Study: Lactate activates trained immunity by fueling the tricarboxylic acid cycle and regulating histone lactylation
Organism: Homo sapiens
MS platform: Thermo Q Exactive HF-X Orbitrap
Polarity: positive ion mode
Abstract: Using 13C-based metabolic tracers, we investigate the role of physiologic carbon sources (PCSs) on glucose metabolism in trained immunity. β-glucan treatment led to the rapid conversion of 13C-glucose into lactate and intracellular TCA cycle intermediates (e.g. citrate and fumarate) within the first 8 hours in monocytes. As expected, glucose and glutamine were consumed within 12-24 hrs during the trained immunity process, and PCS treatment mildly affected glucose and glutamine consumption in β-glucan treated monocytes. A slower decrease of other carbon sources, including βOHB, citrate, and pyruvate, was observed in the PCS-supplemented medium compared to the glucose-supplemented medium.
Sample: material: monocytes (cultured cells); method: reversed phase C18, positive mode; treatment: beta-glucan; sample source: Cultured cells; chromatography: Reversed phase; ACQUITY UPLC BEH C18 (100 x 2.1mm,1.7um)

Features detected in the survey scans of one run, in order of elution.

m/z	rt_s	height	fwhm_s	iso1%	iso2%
150.0582	195	3.1e4	8	-	-
157.0495	195	2.6e4	8	-	-
84.9610	195	7.4e3	11	-	-
121.1011	195	5.0e3	27	-	-
139.0866	196	2.6e4	17	-	-
85.9448	196	4.2e3	15	-	-
150.9642	200	2.5e4	191	-	-
132.0767	201	2.9e5	34	-	-
130.0651	201	2.3e5	7	-	-
146.0600	201	1.7e5	7	-	-
159.0916	201	1.1e5	7	-	-
111.0232	201	9.3e4	120	-	-
158.0838	201	3.5e4	7	-	-
119.0855	201	2.5e4	20	-	-
128.0192	201	2.5e4	42	-	-
141.9631	201	8.8e3	26	-	-
137.0597	203	5.2e4	7	-	-
144.1746	203	2.0e4	7	-	-
149.9531	203	1.3e4	26	-	-
106.9434	203	9.6e3	22	-	-
70.0481	203	4.9e3	12	-	-
150.0913	203	4.8e3	21	-	-
143.0702	205	3.4e4	14	-	-
128.9533	205	5.1e3	9	-	-
146.1175	207	1.4e5	7	-	-
100.1120	207	4.9e4	7	-	-
116.9472	207	8.7e3	200	-	-
153.0739	207	6.4e3	175	-	-
102.9323	207	5.6e3	50	-	-
91.0583	207	5.0e3	13	-	-
136.0215	207	4.2e3	18	-	-
145.0495	209	2.2e5	203	-	-
149.9973	209	1.3e5	46	-	-
99.0804	209	3.9e4	9	-	-
153.9922	209	2.4e4	156	-	-
133.0345	209	1.8e4	17	-	-
85.0760	209	6.6e3	239	-	-
126.9913	209	4.3e3	22	-	-
131.9504	211	4.2e5	32	-	-
88.1322	211	1.7e4	18	-	-
117.9912	211	7.3e3	9	-	-
140.9525	211	4.8e3	15	-	-
136.0618	212	1.2e5	9	-	-
106.9352	212	6.0e3	47	-	-
132.0444	214	4.6e4	13	-	-
150.0583	214	4.5e4	7	-	-
134.0600	214	3.8e4	11	-	-
157.0859	214	1.8e4	72	-	-
141.0910	214	1.8e4	133	-	-
145.0688	214	6.1e3	46	-	-
148.9532	214	4.6e3	11	-	-
76.0757	214	4.5e3	29	-	-
89.0596	216	2.5e5	13	-	-
116.0706	216	1.4e5	439	-	-
128.0192	216	2.4e4	23	-	-
88.0706	216	1.8e4	20	-	-
84.9457	216	5.9e3	29	-	-
124.0869	216	4.2e3	15	-	-
117.9347	218	1.1e5	220	-	-
102.0662	218	6.3e3	67	-	-
118.9492	218	5.9e3	91	-	-
123.0645	218	4.9e3	22	-	-
82.0651	218	4.4e3	34	-	-
120.9508	220	4.6e3	27	-	-
133.9660	221	9.6e4	221	-	-
130.1590	221	6.9e4	11	-	-
119.0855	221	2.7e4	24	-	-
106.9435	221	1.2e4	18	-	-
155.1542	221	1.0e4	24	-	-
131.9707	221	6.7e3	144	-	-
103.0946	221	5.3e3	44	-	-
131.1179	221	3.8e3	18	-	-
114.0913	223	3.2e5	9	6	-
125.0389	223	2.4e5	89	-	-
130.1226	223	9.8e4	7	-	-
147.9656	223	7.8e4	206	-	-
88.0771	223	4.8e4	14	-	-
138.0549	223	4.8e4	16	-	-
89.9398	225	2.6e5	51	-	-
115.0753	225	2.3e5	7	-	-
136.9542	225	4.2e4	44	-	-
88.0803	225	2.2e4	11	-	-
123.9453	225	2.2e4	138	-	-
137.9610	225	1.0e4	209	-	-
132.9539	225	1.0e4	183	-	-
126.9916	225	5.7e3	16	-	-
131.0815	225	5.5e3	31	-	-
152.1069	225	5.4e3	16	-	-
121.1011	225	5.1e3	20	-	-
131.1623	227	2.5e5	7	-	-
97.0648	227	5.0e4	30	-	-
133.0495	227	2.8e4	219	-	-
132.9509	227	1.3e4	178	-	-
133.9296	227	8.8e3	62	-	-
105.9637	227	7.3e3	64	-	-
132.9582	229	4.1e5	41	-	-
127.0389	229	1.8e5	271	-	-
113.0597	229	1.2e5	9	8	-
129.1022	229	1.1e5	7	-	-
131.0702	229	6.0e4	9	-	-
121.0720	229	3.0e4	289	-	-
71.0492	229	2.1e4	9	-	-
89.0232	229	9.3e3	14	-	-
117.9913	229	9.0e3	21	-	-
122.9384	229	5.3e3	28	-	-
90.9476	230	2.2e5	15	-	-
149.0960	230	4.0e3	20	-	-
105.0335	232	1.4e5	7	-	-
107.9504	232	3.2e4	154	-	-
88.0782	232	2.0e4	9	-	-
144.0807	232	6.0e3	18	-	-
88.3040	232	4.2e3	11	-	-
125.0264	234	4.6e3	16	-	-
137.1324	234	3.9e3	11	-	-
153.1021	236	1.2e4	10	-	-
150.0913	236	5.0e3	16	-	-
105.9348	238	2.1e5	236	-	-
127.0753	238	7.1e4	12	-	-
117.0698	238	3.6e4	32	-	-
119.0855	238	3.0e4	22	-	-
125.9862	239	9.2e4	6	-	-
117.1022	239	1.4e4	30	-	-
149.9644	239	9.5e3	51	-	-
88.9319	239	6.2e3	82	-	-
128.0192	241	2.0e4	15	-	-
106.9435	241	1.4e4	23	-	-
135.9564	241	4.5e3	34	-	-
144.9584	241	3.7e3	15	-	-
87.0805	242	2.8e5	21	-	-
155.1178	242	4.2e4	6	-	-
103.9394	242	1.5e4	201	-	-
126.0913	242	1.2e4	113	-	-
130.0580	242	5.6e3	26	-	-
70.9418	242	5.3e3	133	-	-
105.9661	242	5.2e3	10	-	-
101.0233	244	9.6e4	7	-	-
136.0756	244	4.8e4	60	-	-
147.0651	244	2.3e4	8	-	-
90.9476	246	2.4e5	26	-	-
116.9859	246	1.6e5	63	6	-
97.0284	246	1.2e5	8	-	-
115.0390	246	1.0e5	137	-	-
73.0223	246	7.3e3	81	-	-
132.9582	248	4.3e5	10	-	-
113.9637	248	4.3e5	35	-	-
148.0392	248	1.8e4	20	-	-
87.9446	248	1.4e4	159	-	-
108.9582	248	1.3e4	166	-	-
130.9426	248	6.0e3	127	-	-
135.1167	248	5.2e3	20	-	-
118.9426	249	1.2e5	240	-	-
149.9531	249	2.0e4	8	-	-
88.0610	249	1.1e4	35	-	-
121.1011	249	4.4e3	13	-	-
91.9554	250	5.4e4	245	-	-
71.9293	250	3.2e4	240	-	-
106.9434	250	1.5e4	6	-	-
141.0138	250	8.8e3	223	-	-
86.9640	250	5.1e3	23	-	-
152.1069	250	5.1e3	18	-	-
89.0596	252	2.1e5	14	-	-
153.0337	252	2.1e4	245	-	-
132.9667	252	1.2e4	204	-	-
133.9297	252	9.6e3	113	-	-
120.9582	252	8.8e3	240	-	-
151.9706	252	6.1e3	38	-	-
128.1433	252	5.4e3	82	-	-
126.9905	252	5.4e3	21	-	-
73.0759	252	5.1e3	31	-	-
144.0767	252	5.0e3	67	-	-
137.0294	252	4.7e3	15	-	-
150.0912	252	4.5e3	11	-	-
75.0690	252	4.3e3	18	-	-
100.0473	254	4.8e3	21	-	-
119.9504	255	1.9e5	259	-	-
76.0393	255	4.6e4	8	-	-
149.9530	255	1.9e4	9	-	-
104.9633	257	3.2e5	16	-	-
115.0753	257	1.9e5	6	-	-
129.9552	257	2.3e4	23	-	-
155.0699	257	2.0e4	53	-	-
116.9858	260	2.0e5	19	-	-
129.0545	260	6.7e4	21	-	-
138.0549	260	3.1e4	35	-	-
120.0443	260	1.9e4	6	-	-
156.1382	260	7.0e3	36	-	-
106.0498	260	5.4e3	22	-	-
147.1127	260	4.9e3	13	-	-
116.0423	260	4.1e3	16	-	-
105.9711	261	8.7e4	246	-	-
106.9637	261	7.0e4	65	-	-
122.9738	261	3.7e4	237	-	-
126.0422	261	6.0e3	146	-	-
148.0869	261	5.6e3	33	-	-
128.0342	261	5.6e3	12	-	-
103.0583	261	4.7e3	22	-	-
89.9398	263	2.5e5	22	-	-
113.0961	263	2.5e5	7	-	-
153.0545	263	4.1e4	7	-	-
106.9435	263	1.8e4	20	-	-
153.0885	263	1.8e4	7	-	-
135.0440	263	1.8e4	19	-	-
131.9504	265	4.3e5	14	-	-
128.9507	265	3.4e5	16	-	-
122.0600	265	2.2e5	7	8	-
149.9530	265	1.8e4	13	-	-
118.0883	265	1.2e4	18	-	-
120.9901	265	4.8e3	19	-	-
73.0840	265	4.5e3	21	-	-
89.0596	267	3.7e5	10	-	-
145.1335	267	3.1e5	14	8	-
104.9633	268	3.4e5	14	-	-
90.9476	268	2.4e5	12	-	-
149.0025	268	8.3e4	348	-	-
137.0597	268	4.6e4	9	-	-
88.0706	268	1.7e4	27	-	-
157.0971	268	7.0e3	113	-	-
120.9508	268	5.9e3	47	-	-
119.0855	270	2.5e4	32	-	-
120.9805	270	6.0e3	28	-	-
88.9319	270	5.9e3	16	-	-
76.0756	270	5.2e3	15	-	-
102.0661	270	4.8e3	22	-	-
125.9862	272	9.6e4	35	-	-
90.9403	272	7.3e3	172	-	-
120.9874	272	5.8e3	166	-	-
145.9544	274	2.1e5	111	-	-
149.1172	274	5.0e4	11	-	-
158.9977	274	3.6e4	249	-	-
149.9530	274	1.9e4	16	-	-
117.9551	274	1.5e4	218	-	-
155.0701	274	1.1e4	29	-	-
137.9641	274	6.9e3	34	-	-
106.9352	274	6.3e3	16	-	-
70.9418	274	6.2e3	56	-	-
137.0295	274	4.5e3	36	-	-
85.9448	275	4.8e3	18	-	-
128.9507	277	3.0e5	7	-	-
106.9434	277	2.0e4	7	-	-
131.1178	277	4.9e3	35	-	-
98.9841	279	2.4e5	15	-	-
149.9973	279	2.3e5	76	-	-
88.0804	279	2.7e4	8	-	-
105.9636	279	8.4e3	35	-	-
76.9531	279	5.8e3	48	-	-
88.0830	281	2.6e4	19	-	-
129.0302	281	1.4e4	165	-	-
89.0596	282	4.2e5	16	-	-
125.9862	282	8.8e4	15	-	-
134.0599	282	6.2e4	8	-	-
138.0548	282	2.1e4	13	-	-
141.0546	284	1.1e5	6	-	-
134.9586	286	2.1e5	75	-	-
142.9556	286	5.4e3	44	-	-
116.9858	287	2.2e5	17	-	-
129.0545	287	4.4e4	19	-	-
142.1226	287	2.8e4	8	-	-
152.1068	287	1.3e4	10	-	-
115.9758	287	5.7e3	53	-	-
85.0477	287	5.1e3	29	-	-
114.0683	287	4.7e3	10	-	-
133.0858	287	4.7e3	17	-	-
120.9808	289	5.0e3	36	-	-
152.0705	291	8.8e4	308	-	-
109.1012	291	7.5e4	10	-	-
151.0752	291	6.6e4	12	-	-
155.1065	291	6.4e4	10	-	-
109.0648	291	2.8e4	8	-	-
149.9530	291	2.1e4	7	-	-
88.0708	291	2.0e4	7	-	-
149.0709	291	5.5e3	48	-	-
141.9643	291	5.0e3	21	-	-
128.9507	292	2.7e5	78	-	-
144.1382	292	5.8e4	5	-	-
130.0651	292	2.5e4	7	-	-
107.0283	292	1.9e4	259	-	-
103.9758	292	6.6e3	98	-	-
129.0545	294	5.8e4	8	-	-
138.9535	294	5.3e3	14	-	-
153.1022	294	5.2e3	11	-	-
89.0596	296	4.4e5	13	-	-
125.0389	296	2.3e5	133	-	-
116.1070	296	3.1e4	12	-	-
149.9530	296	2.1e4	10	-	-
159.0651	296	9.4e3	304	-	-
143.9624	297	8.3e3	73	-	-
131.1178	297	4.6e3	11	-	-
113.9637	299	3.9e5	20	-	-
111.1168	299	7.5e4	7	-	-
106.9435	299	2.3e4	32	-	-
138.0549	299	2.2e4	29	-	-
73.0760	299	5.8e3	23	-	-
103.0865	299	4.9e3	11	-	-
146.0600	301	1.3e5	6	-	-
88.0831	301	2.9e4	11	-	-
129.9552	301	2.3e4	105	-	-
148.9757	301	6.4e3	44	-	-
76.9329	301	5.0e3	14	-	-
90.9477	302	2.3e5	75	-	-
140.1069	302	9.5e3	11	-	-
104.9633	304	3.8e5	35	2	-
116.9859	304	2.3e5	14	-	-
155.0702	304	1.3e4	97	-	-
85.9448	304	4.5e3	21	-	-
119.9868	305	2.0e5	109	-	-
157.0859	305	2.7e4	9	-	-
150.0913	305	1.3e4	9	-	-
117.9711	307	8.1e4	250	-	-
149.9973	308	2.6e5	76	-	-
105.0730	308	2.1e4	50	-	-
137.9641	308	5.5e3	31	-	-
122.0269	308	5.4e3	6	-	-
158.1175	310	8.8e4	6	-	-
102.9680	310	2.7e4	234	-	-
151.9698	310	4.8e3	23	-	-
129.0545	312	4.8e4	18	-	-
88.0712	312	2.7e4	6	-	-
149.9644	312	7.0e3	10	-	-
135.0804	315	5.8e4	12	-	-
153.0909	315	5.6e4	10	-	-
125.0961	315	5.5e4	7	-	-
93.0699	315	5.5e4	10	-	-
99.0804	315	5.1e4	8	-	-
88.0907	315	1.3e4	24	-	-
91.9481	315	7.7e3	184	-	-
147.1127	315	7.5e3	38	-	-
135.9817	317	4.0e4	259	-	-
103.0753	318	3.5e5	7	-	-
88.0195	318	3.9e4	7	-	-
73.0224	318	1.1e4	7	-	-
143.9557	318	4.6e3	17	-	-
91.9402	318	4.5e3	17	-	-
73.0759	318	4.5e3	10	-	-
92.9487	318	4.2e3	15	-	-
87.0998	318	3.9e3	20	-	-
98.9613	320	3.2e4	195	-	-
73.0469	320	1.9e4	62	-	-
113.0189	320	1.1e4	207	-	-
151.0865	320	7.6e3	258	-	-
103.9758	320	6.2e3	17	-	-
155.9747	320	5.2e3	17	-	-
126.0422	320	5.1e3	16	-	-
73.0535	320	4.4e3	16	-	-
142.9556	320	4.0e3	16	-	-
89.0596	322	4.4e5	26	-	-
105.9637	322	9.8e3	30	-	-
131.9504	323	3.5e5	22	-	-
88.0833	323	3.0e4	16	-	-
119.0855	323	3.0e4	32	-	-
88.0902	323	1.3e4	42	-	-
144.0767	323	5.9e3	78	-	-
74.9528	325	3.1e4	268	-	-
148.0020	325	1.9e4	205	-	-
138.9535	325	5.0e3	21	-	-
145.1223	327	9.5e4	7	-	-
86.9732	327	6.8e3	23	-	-
73.0841	327	6.0e3	13	-	-
125.9862	329	9.5e4	33	-	-
129.0546	329	5.0e4	226	-	-
152.0818	329	1.3e4	176	-	-
151.0006	329	9.6e3	197	-	-
115.9758	329	6.0e3	30	-	-
88.0476	329	4.3e3	21	-	-
141.0910	331	6.6e4	9	-	-
88.0805	331	2.7e4	13	-	-
88.0606	331	1.5e4	69	-	-
73.0682	331	7.9e3	27	-	-
150.9980	331	7.3e3	228	-	-
85.0509	331	7.2e3	291	-	-
127.0802	333	1.7e4	228	-	-
132.9666	333	8.5e3	14	-	-
116.9633	333	7.3e3	230	-	-
120.9509	333	5.6e3	38	-	-
131.9505	334	3.1e5	18	-	-
88.0756	334	5.9e4	48	-	-
127.0346	334	3.2e4	208	-	-
138.0549	334	2.0e4	28	-	-
88.0217	334	1.8e4	9	-	-
115.9395	334	5.6e3	23	-	-
102.0662	334	5.1e3	30	-	-
89.0596	336	4.4e5	15	5	-
121.0648	336	3.6e4	21	-	-
117.9914	338	1.5e4	144	-	-
152.1069	338	1.5e4	7	-	-
73.0223	338	6.8e3	16	-	-
88.3040	338	5.6e3	44	-	-
87.8480	338	5.2e3	30	-	-
85.0477	338	4.4e3	16	-	-
104.9633	340	4.0e5	147	1	-
119.9868	340	2.3e5	134	-	-
74.0600	340	2.0e5	198	-	-
102.9477	340	1.2e5	259	-	-
135.0804	340	6.1e4	9	-	-
139.0545	340	3.3e4	199	-	-
149.9530	340	2.8e4	48	-	-
136.9896	340	2.8e4	209	-	-
145.1012	340	2.6e4	7	-	-
107.0703	340	1.9e4	5	-	-
88.0904	340	1.4e4	19	-	-
121.9727	340	6.1e3	37	-	-
